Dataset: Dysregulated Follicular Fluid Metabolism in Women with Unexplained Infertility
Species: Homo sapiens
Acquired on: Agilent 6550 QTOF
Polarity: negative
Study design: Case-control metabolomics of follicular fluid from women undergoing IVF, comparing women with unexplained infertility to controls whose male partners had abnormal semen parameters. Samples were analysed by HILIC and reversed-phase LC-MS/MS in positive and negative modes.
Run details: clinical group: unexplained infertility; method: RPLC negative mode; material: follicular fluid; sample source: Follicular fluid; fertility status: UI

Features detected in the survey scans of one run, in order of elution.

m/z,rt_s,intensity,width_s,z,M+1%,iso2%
601.0095,433,9.2e2,19,-,-,-
580.9985,433,8.6e2,9,-,-,-
411.2164,433,6.8e2,11,-,-,-
653.2651,433,5.5e2,24,-,-,-
142.9903,433,5.3e2,40,-,-,-
432.9888,435,1.6e3,63,-,-,-
426.9897,435,1.5e3,29,-,-,-
445.2509,435,1.4e3,22,-,-,-
440.9890,435,1.3e3,21,-,-,-
448.9960,435,1.3e3,28,-,-,-
434.9814,435,1.3e3,21,-,-,-
502.9943,435,1.2e3,45,-,-,-
547.0071,435,1.1e3,46,-,-,-
480.2553,435,1.1e3,75,-,-,-
322.9876,438,1.7e3,89,-,-,-
466.9934,438,1.4e3,36,-,-,-
474.9934,438,1.3e3,46,-,-,-
132.8844,438,1.2e3,12,-,-,-
566.9989,438,1.1e3,38,-,-,-
278.9839,438,1.1e3,24,-,-,-
466.2717,438,1.0e3,18,-,-,-
425.1162,438,8.3e2,16,-,-,-
256.9807,438,8.3e2,42,-,-,-
320.1866,438,7.0e2,53,-,-,-
349.2085,438,5.9e2,30,-,-,-
454.9927,440,1.6e3,30,-,-,-
228.9868,440,1.5e3,65,-,-,-
204.9865,440,1.4e3,85,-,-,-
366.9844,440,1.4e3,40,-,-,-
455.1530,440,1.3e3,40,-,-,-
170.9852,440,1.3e3,73,-,-,-
453.1437,440,1.3e3,39,-,-,-
232.9828,440,1.2e3,57,-,-,-
370.9830,440,1.2e3,49,-,-,-
284.9901,440,1.1e3,95,-,-,-
136.8891,440,1.1e3,93,-,-,-
595.0008,440,9.9e2,25,-,-,-
341.1753,440,7.7e2,57,-,-,-
260.9954,440,6.6e2,28,-,-,-
604.2494,440,5.9e2,22,-,-,-
